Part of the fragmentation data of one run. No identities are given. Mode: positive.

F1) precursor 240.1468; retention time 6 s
# mz,Abund
85.044,392
127.081,392
127.085,607
180.974,999
180.980,607
198.083,392
223.120,196

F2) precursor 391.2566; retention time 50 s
# mz,Abund
149.023,999
167.034,401
167.040,348
279.156,450
279.161,348
331.049,299
391.257,353

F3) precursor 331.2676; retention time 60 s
# mz,Abund
98.987,436
174.990,436
176.992,436
225.053,281
252.988,436
252.999,577
254.990,281
255.005,281
271.255,436
331.265,999
331.270,858

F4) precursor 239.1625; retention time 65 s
# mz,Abund
89.063,82
133.083,82
133.095,82
179.139,460
179.149,169
183.115,82
197.104,82
221.187,41
236.934,41
239.159,999
239.166,831

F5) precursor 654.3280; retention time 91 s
# mz,Abund
637.281,390
637.295,487
637.306,804
637.320,292
637.334,292
654.328,999

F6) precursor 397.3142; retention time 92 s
# mz,Abund
57.073,51
397.314,999

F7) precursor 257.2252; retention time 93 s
# mz,Abund
98.977,487
131.082,487
240.141,487
240.150,756
240.169,487
257.223,487
257.228,999

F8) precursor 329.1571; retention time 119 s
# mz,Abund
98.981,252
174.990,576
174.999,333
176.986,333
176.992,333
250.994,333
250.999,333
252.990,999
252.997,828
253.004,576
253.008,333

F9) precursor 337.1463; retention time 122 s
# mz,Abund
59.061,999
279.092,215

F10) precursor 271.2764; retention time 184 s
# mz,Abund
55.055,122
57.078,122
71.086,378
144.065,122
149.134,122
159.129,122
211.146,244
229.122,378
271.274,999

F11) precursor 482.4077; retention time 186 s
# mz,Abund
283.172,121
465.366,161
465.378,161
482.405,999
482.411,760

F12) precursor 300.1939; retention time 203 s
# mz,Abund
59.061,93
133.086,93
177.108,145
240.982,145
283.162,145
283.174,906
283.179,999
283.183,383
283.198,191
300.191,238
300.196,383

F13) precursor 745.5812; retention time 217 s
# mz,Abund
295.095,61
314.330,61
683.953,61
684.086,61
685.021,61
701.202,61
701.771,61
701.849,61
702.078,61
710.477,61
714.347,61
745.574,999
745.586,932

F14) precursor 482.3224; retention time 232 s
# mz,Abund
341.294,616
341.302,616
341.315,371
341.320,246
465.372,165
482.324,999

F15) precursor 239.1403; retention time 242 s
# mz,Abund
84.079,487
89.056,487
89.063,755
133.085,999
133.090,999
133.103,487
155.084,487
177.109,755
197.088,487

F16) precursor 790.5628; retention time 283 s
# mz,Abund
184.070,44
349.270,44
666.835,44
675.341,44
790.552,771
790.564,999

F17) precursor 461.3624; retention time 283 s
# mz,Abund
127.148,49
133.086,98
318.207,98
445.112,98
452.844,348
452.853,250
453.350,98
461.363,999

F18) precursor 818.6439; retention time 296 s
# mz,Abund
816.105,88
818.638,999
818.650,638

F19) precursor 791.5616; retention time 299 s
# mz,Abund
548.800,26
773.579,53
774.621,55
791.555,582
791.562,799
791.570,999

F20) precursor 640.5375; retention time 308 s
# mz,Abund
105.071,54
133.088,54
555.766,54
580.596,54
623.483,109
640.528,668
640.539,999

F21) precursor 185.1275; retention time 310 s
# mz,Abund
58.979,500
84.078,999
84.085,999
126.092,999
143.086,999
143.115,999
170.092,999

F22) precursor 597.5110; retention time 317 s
# mz,Abund
133.085,75
191.179,75
234.909,75
327.210,75
450.032,75
493.820,75
496.930,75
509.130,75
509.931,75
580.494,233
597.508,999

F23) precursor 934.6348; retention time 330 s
# mz,Abund
471.248,54
581.211,54
805.471,54
828.787,54
831.143,54
840.207,54
861.547,54
934.626,670
934.639,999
934.647,556

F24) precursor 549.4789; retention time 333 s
# mz,Abund
540.905,366
540.911,455
549.482,999

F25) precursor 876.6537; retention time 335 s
# mz,Abund
565.763,40
876.643,783
876.660,999

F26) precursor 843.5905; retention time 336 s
# mz,Abund
807.562,96
807.575,150
825.557,343
825.573,246
825.585,444
843.585,999
843.602,960

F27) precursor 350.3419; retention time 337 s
# mz,Abund
127.087,54
151.095,109
333.292,109
350.340,999
350.346,668

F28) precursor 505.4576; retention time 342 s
# mz,Abund
59.064,277
496.866,168
496.879,223
497.376,168
505.463,999

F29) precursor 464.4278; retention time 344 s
# mz,Abund
447.111,226
447.120,226
447.383,271
447.395,679
447.407,999
464.427,591
464.433,546

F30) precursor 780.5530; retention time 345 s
# mz,Abund
184.072,33
762.552,102
780.546,999
780.554,963
780.562,832

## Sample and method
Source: Homo sapiens
Preparation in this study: Plasma lipid extraction; UPLC (ACQUITY H-Class) coupled to TripleTOF 5600 mass spectrometer.
Run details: material: plasma
Project: Comparable plasma lipid changes in patients with high-grade cervical intraepithelial neoplasia and patients with cervical cancer
Keywords: Cervical cancer, Lipid metabolism
